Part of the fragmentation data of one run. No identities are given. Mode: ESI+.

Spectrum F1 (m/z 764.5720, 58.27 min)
  184.0912[99]
  185.0391[29]
  186.0635[11]
  359.3310[3]
  376.3568[2]
  378.3101[100]
  379.2534[3]
  387.3765[37]
  392.3240[3]
  404.3090[10]
  406.3658[20]
  431.2339[2]
  480.5085[3]
  524.4783[2]
  577.6547[3]
  579.6466[44]
  580.3053[4]
  623.7358[22]
  640.8550[3]
  663.5626[34]
  664.7319[2]
  706.5596[4]
  721.6353[3]
  735.7823[2]
  745.8124[2]
  746.8119[28]
  747.8364[2]

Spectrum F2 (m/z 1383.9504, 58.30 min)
  299.9007[16]
  350.7753[25]
  560.6497[17]
  584.3740[16]
  637.6056[27]
  656.2111[16]
  667.3775[23]
  687.6167[16]
  717.5471[19]
  718.8185[39]
  725.4592[19]
  768.7161[19]
  879.6545[100]
  927.2694[23]
  929.4196[41]
  950.6062[20]
  960.0565[16]
  1020.9469[27]
  1084.1937[18]
  1131.1084[31]
  1151.9517[28]
  1153.9636[17]
  1164.5291[17]
  1182.9835[53]
  1205.0463[18]
  1211.3682[43]
  1213.4126[24]
  1231.8497[47]
  1274.4879[24]
  1282.0992[16]
  1301.9563[25]
  1347.2279[24]
  1354.2357[19]
  1368.2678[28]
  1371.8258[58]
  1377.2104[35]

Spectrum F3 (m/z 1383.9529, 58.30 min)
  287.8851[8]
  377.4427[9]
  416.3417[10]
  493.9247[10]
  506.7346[9]
  587.4597[12]
  590.4709[28]
  599.2767[8]
  610.5717[8]
  652.7546[8]
  657.5090[9]
  669.9315[9]
  743.8597[14]
  839.6884[18]
  913.6295[9]
  1016.0682[15]
  1070.3379[11]
  1104.7411[13]
  1125.8563[11]
  1127.5037[9]
  1163.7369[14]
  1236.3567[15]
  1243.4753[8]
  1264.9906[17]
  1267.6057[14]
  1279.9955[13]
  1286.2449[17]
  1294.8317[100]
  1328.8783[24]
  1333.3461[19]
  1340.5688[11]
  1344.0110[9]
  1356.5222[25]
  1357.5328[13]
  1365.9377[27]
  1367.2570[9]

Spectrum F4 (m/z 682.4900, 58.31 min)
  200.0241[4]
  288.1999[3]
  357.3952[5]
  360.3268[2]
  387.7325[4]
  409.3985[4]
  419.2574[2]
  420.3054[2]
  441.5052[5]
  450.4934[4]
  476.4029[2]
  484.3073[2]
  496.5114[2]
  519.4454[4]
  520.7570[4]
  523.7592[2]
  524.7081[2]
  537.5837[3]
  550.3466[3]
  557.0696[3]
  562.7646[5]
  570.4654[8]
  583.6807[3]
  601.4435[2]
  622.6517[8]
  624.6579[2]
  626.6450[8]
  627.7785[3]
  629.7583[2]
  631.3412[4]
  637.7382[2]
  638.8957[4]
  646.8688[8]
  664.7217[45]
  665.5967[100]

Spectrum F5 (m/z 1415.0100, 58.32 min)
  305.1849[16]
  409.0499[6]
  421.1284[7]
  455.8324[11]
  556.1300[10]
  567.0240[6]
  569.4868[6]
  703.9291[6]
  749.9070[8]
  773.6792[6]
  824.2986[6]
  891.3453[9]
  907.4797[11]
  959.0023[7]
  965.5454[13]
  1040.9835[12]
  1058.8242[16]
  1070.4552[7]
  1116.3445[16]
  1153.3593[7]
  1193.0563[8]
  1205.4006[7]
  1219.4419[6]
  1234.3287[30]
  1257.3132[7]
  1280.8513[6]
  1309.2634[9]
  1311.0385[6]
  1329.4077[100]
  1342.1611[82]
  1345.2241[12]
  1381.8665[8]
  1390.6554[9]
  1396.1699[9]
  1398.4974[7]
  1402.4495[9]

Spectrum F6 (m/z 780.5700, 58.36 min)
  184.1124[3]
  365.2405[2]
  387.3271[15]
  388.3237[38]
  389.3167[29]
  390.3620[6]
  391.3459[5]
  392.3445[68]
  393.3173[100]
  394.3321[58]
  419.4663[4]
  637.5798[5]
  638.6135[4]
  639.6799[77]
  721.7200[2]
  762.7041[35]

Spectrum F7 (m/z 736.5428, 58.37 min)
  184.0734[100]
  185.0772[24]
  186.0781[11]
  294.3155[34]
  295.3192[35]
  296.3226[7]
  327.0682[3]
  383.1348[4]
  439.2011[4]
  495.2686[9]
  551.3296[18]
  607.3915[11]
  663.4575[2]

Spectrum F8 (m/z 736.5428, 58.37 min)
  184.0936[27]
  185.0561[7]
  294.3485[16]
  295.3152[18]
  296.2964[4]
  607.5337[5]
  663.5660[100]
  664.5609[3]
  701.7296[3]
  718.9696[3]

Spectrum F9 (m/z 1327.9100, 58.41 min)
  327.0158[3]
  384.1116[3]
  439.2716[3]
  440.3345[3]
  495.3889[27]
  496.3297[27]
  497.3325[9]
  551.4669[14]
  552.4392[17]
  553.5302[5]
  607.4816[23]
  608.5550[31]
  609.5395[14]
  663.5228[58]
  664.5555[100]
  665.6051[53]
  666.5316[3]
  760.7825[5]

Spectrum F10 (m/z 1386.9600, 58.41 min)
  411.4407[9]
  471.7010[12]
  589.9505[11]
  613.5641[12]
  676.6581[11]
  695.7993[7]
  713.1809[9]
  725.2278[11]
  810.5024[14]
  860.0714[10]
  948.7941[15]
  954.5232[20]
  985.4341[10]
  1019.7236[8]
  1020.8707[25]
  1021.9707[100]
  1022.9751[25]
  1058.8771[9]
  1064.4222[15]
  1072.8171[8]
  1163.8431[17]
  1184.0432[50]
  1185.1133[9]
  1188.3429[10]
  1214.2369[8]
  1218.4230[8]
  1244.4054[12]
  1317.4736[7]
  1333.8397[8]
  1342.6138[14]
  1345.0297[11]
  1369.2380[11]
  1373.0978[9]
  1381.7550[13]
  1383.4263[24]
  1385.1135[16]

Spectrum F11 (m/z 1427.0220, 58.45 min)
  378.1139[61]
  417.9517[36]
  431.2117[24]
  438.1556[80]
  490.2729[51]
  602.8686[27]
  658.7370[33]
  673.9835[42]
  703.7896[23]
  752.8232[33]
  773.7920[28]
  778.3240[39]
  879.7277[48]
  990.3632[24]
  1029.4084[28]
  1031.3964[46]
  1045.4058[40]
  1050.2518[42]
  1074.7839[31]
  1077.8129[100]
  1089.1630[56]
  1104.9023[35]
  1156.5862[24]
  1165.3392[99]
  1183.8396[54]
  1257.9219[25]
  1274.3741[25]
  1294.2336[26]
  1296.3320[48]
  1306.5052[46]
  1312.3052[36]
  1339.8408[25]
  1360.3700[31]
  1372.6783[29]
  1380.8171[25]
  1421.0051[31]

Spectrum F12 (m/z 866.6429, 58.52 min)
  184.0363[100]
  185.0863[26]
  186.0920[15]
  262.1745[7]
  309.3423[4]
  420.3230[4]
  506.4714[30]
  528.7114[3]
  535.5091[3]
  554.1016[3]
  582.5370[6]
  584.0074[3]
  586.7456[4]
  601.6346[3]
  605.7809[4]
  610.5043[5]
  611.6164[45]
  647.8348[4]
  681.6592[85]
  723.7605[4]
  725.7502[3]
  735.8485[5]
  739.8204[4]
  784.7581[6]
  791.5870[5]
  805.0905[5]
  806.6189[18]
  807.7393[21]
  808.8141[5]
  813.6752[3]
  815.3706[3]
  820.8621[4]
  830.5962[8]
  834.8634[4]
  848.5604[34]
  849.5936[13]

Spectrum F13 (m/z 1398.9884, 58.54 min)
  425.7701[26]
  433.2869[58]
  453.5532[24]
  608.2777[27]
  671.9597[39]
  698.6310[27]
  766.4850[21]
  782.5605[77]
  797.1375[45]
  814.7119[100]
  821.1284[22]
  848.5051[34]
  923.4301[37]
  937.0817[28]
  992.5817[33]
  1018.1470[44]
  1023.7690[40]
  1048.0306[32]
  1049.0551[52]
  1118.9169[33]
  1130.7478[25]
  1163.4938[30]
  1189.8346[30]
  1197.5079[47]
  1211.3251[52]
  1237.0322[52]
  1273.1855[25]
  1284.7042[75]
  1287.4893[37]
  1294.9294[23]
  1299.8439[38]
  1303.6825[29]
  1312.1061[23]
  1332.9196[45]
  1354.4971[59]
  1381.4178[72]

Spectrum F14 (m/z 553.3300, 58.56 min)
  440.2071[10]
  441.2097[18]
  496.2698[25]
  497.2723[100]
  553.3353[30]

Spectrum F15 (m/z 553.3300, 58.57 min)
  495.3929[5]
  496.3805[51]
  497.3431[100]
  498.2009[3]

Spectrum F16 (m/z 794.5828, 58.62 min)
  183.9993[88]
  526.3643[12]
  611.7485[3]
  653.6419[100]
  663.6786[2]
  735.6508[16]

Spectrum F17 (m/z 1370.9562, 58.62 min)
  269.0253[12]
  389.8405[10]
  528.6888[9]
  532.0125[9]
  543.5927[10]
  554.1743[37]
  584.3833[25]
  626.6835[23]
  629.8777[24]
  652.4339[19]
  667.8464[8]
  748.8546[11]
  761.7307[19]
  787.9873[31]
  788.7340[100]
  816.7811[10]
  898.9531[15]
  971.8809[15]
  990.8260[16]
  1017.9484[18]
  1074.9468[13]
  1078.2377[12]
  1085.4298[8]
  1110.8702[9]
  1164.9531[8]
  1171.8306[9]
  1198.9131[10]
  1202.4573[9]
  1253.3629[14]
  1254.0804[8]
  1303.8893[13]
  1305.3000[47]
  1307.4386[9]
  1343.5789[8]
  1354.4877[72]
  1367.8484[8]

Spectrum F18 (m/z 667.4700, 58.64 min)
  311.2370[5]
  440.2100[2]
  441.2097[11]
  442.2137[17]
  443.2145[8]
  496.2662[10]
  497.2720[47]
  498.2755[100]
  499.2782[81]
  552.3318[2]
  553.3365[12]
  554.3385[43]
  555.3412[62]
  610.3943[3]
  611.4026[15]

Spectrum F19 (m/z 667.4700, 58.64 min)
  553.4586[3]
  554.4321[9]
  555.3946[13]
  609.7156[7]
  610.5255[33]
  611.5147[100]
  612.2202[3]
  649.5936[3]

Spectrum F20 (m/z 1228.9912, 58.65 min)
  241.1850[28]
  269.8277[39]
  287.6953[25]
  361.3959[28]
  367.3419[23]
  427.4514[19]
  547.5548[17]
  578.4641[23]
  598.2759[22]
  605.5292[21]
  635.5598[36]
  643.1356[20]
  653.6006[15]
  720.2554[25]
  733.7563[20]
  755.0265[18]
  762.5603[28]
  763.9038[19]
  777.6311[64]
  803.3984[27]
  923.8682[27]
  938.8326[17]
  948.6134[29]
  950.3196[18]
  981.4211[33]
  990.0720[19]
  1035.7538[22]
  1043.8342[21]
  1109.6464[17]
  1153.0143[23]
  1163.1504[17]
  1163.9458[26]
  1169.9928[45]
  1194.0909[100]
  1196.4209[21]
  1209.6267[22]

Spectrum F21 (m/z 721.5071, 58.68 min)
  184.0478[93]
  185.1646[4]
  254.8807[2]
  480.6714[5]
  579.9500[24]
  580.6240[100]
  703.3765[7]

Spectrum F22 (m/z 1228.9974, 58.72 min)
  279.2296[44]
  424.8907[25]
  473.5605[30]
  503.3302[28]
  528.5412[34]
  585.5424[55]
  596.0137[57]
  600.4542[78]
  623.5458[21]
  645.6478[29]
  652.1180[20]
  699.5566[50]
  712.2618[22]
  789.6633[32]
  823.4885[43]
  839.2397[35]
  840.0977[41]
  939.9927[48]
  943.8301[30]
  949.2107[29]
  969.0972[67]
  1051.5262[28]
  1081.0756[37]
  1097.3289[41]
  1117.3234[44]
  1125.8998[33]
  1138.9333[25]
  1143.5216[24]
  1154.8182[96]
  1167.5973[46]
  1185.1228[36]
  1186.2454[39]
  1193.6014[50]
  1194.5046[22]
  1211.2085[39]
  1212.3180[100]

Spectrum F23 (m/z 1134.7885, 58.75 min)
  310.6925[11]
  318.0001[15]
  366.4518[7]
  389.0067[7]
  411.4218[7]
  429.9040[18]
  498.5518[22]
  521.0161[14]
  549.3537[7]
  629.2026[9]
  631.9907[22]
  653.6143[11]
  693.6248[6]
  694.8722[11]
  712.0399[6]
  749.2590[8]
  758.7501[7]
  786.9657[8]
  791.4496[18]
  792.9081[7]
  813.5544[10]
  899.8047[8]
  943.0006[12]
  955.1575[18]
  972.8982[17]
  1004.8378[26]
  1014.8007[9]
  1029.7723[17]
  1053.9379[9]
  1054.5699[7]
  1064.8953[23]
  1074.7322[16]
  1090.8811[16]
  1117.0996[100]
  1118.1442[20]
  1123.3053[7]

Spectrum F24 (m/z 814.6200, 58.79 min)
  184.0413[100]
  184.9865[16]
  186.0027[8]
  629.6640[49]
  630.4165[2]
  673.6981[3]
  755.6666[5]
  771.6580[2]
  796.8850[9]

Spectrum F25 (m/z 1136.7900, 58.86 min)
  309.3581[36]
  311.2856[31]
  426.6933[21]
  486.4439[21]
  498.5635[24]
  514.5066[20]
  629.6680[20]
  631.8839[44]
  637.1091[53]
  665.4804[27]
  705.5157[34]
  729.6089[28]
  750.6868[28]
  768.6530[22]
  771.6158[49]
  788.0048[33]
  789.8398[38]
  826.9919[43]
  828.9059[22]
  833.2633[23]
  864.7244[29]
  888.2531[26]
  929.4512[22]
  983.8605[21]
  1000.9818[22]
  1026.3048[25]
  1063.2673[43]
  1074.9031[23]
  1076.8921[79]
  1084.8837[29]
  1089.1371[44]
  1102.8462[41]
  1105.1934[29]
  1107.2012[32]
  1117.7789[41]
  1119.1006[100]

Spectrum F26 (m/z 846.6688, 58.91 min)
  184.0227[42]
  283.2057[11]
  309.2992[14]
  365.2087[3]
  506.5215[5]
  507.4173[6]
  508.5263[7]
  534.4398[4]
  547.5239[3]
  564.4479[5]
  578.5508[4]
  589.8075[3]
  590.8129[13]
  591.7366[25]
  661.8029[100]
  663.7590[15]
  684.8635[11]
  690.8121[4]
  704.8478[5]
  705.7634[92]
  706.4900[4]
  732.3136[5]
  761.7921[3]
  786.9042[13]
  787.7544[45]
  788.7736[51]
  790.7153[3]
  796.8915[3]
  803.8530[4]
  810.9167[5]
  812.0187[7]
  814.3636[4]
  815.1912[7]
  817.6914[3]
  828.8174[37]
  829.8286[12]

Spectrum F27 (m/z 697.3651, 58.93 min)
  305.3204[20]
  323.3062[100]
  340.0027[28]
  566.7163[5]
  678.5858[4]
  680.2698[86]

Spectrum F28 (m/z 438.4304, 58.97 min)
  366.4498[16]
  380.4508[100]
  381.2746[3]
  383.1893[6]
  406.4681[6]

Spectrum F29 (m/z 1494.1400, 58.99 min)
  116.9318[4]
  123.1177[5]
  124.8913[4]
  184.0736[82]
  254.2039[4]
  353.1319[4]
  498.2743[4]
  533.0217[4]
  605.5494[61]
  606.5558[100]
  607.3909[4]
  607.5571[56]
  634.6227[4]
  635.3959[5]
  702.0759[4]
  857.7448[4]
  941.2161[4]
  1039.7694[5]
  1161.6842[4]
  1270.0242[5]

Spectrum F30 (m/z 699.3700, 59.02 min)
  307.3787[5]
  323.3526[55]
  324.3546[31]
  340.0194[9]
  341.0262[6]
  342.0793[12]
  568.7820[4]
  680.7910[7]
  682.2130[100]

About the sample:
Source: Homo sapiens
Mass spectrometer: LTQ Orbitrap Velos
Material: primary lung fibroblasts
Time: 12 h
Method: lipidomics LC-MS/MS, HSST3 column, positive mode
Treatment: icMERS-CoV infection
Title: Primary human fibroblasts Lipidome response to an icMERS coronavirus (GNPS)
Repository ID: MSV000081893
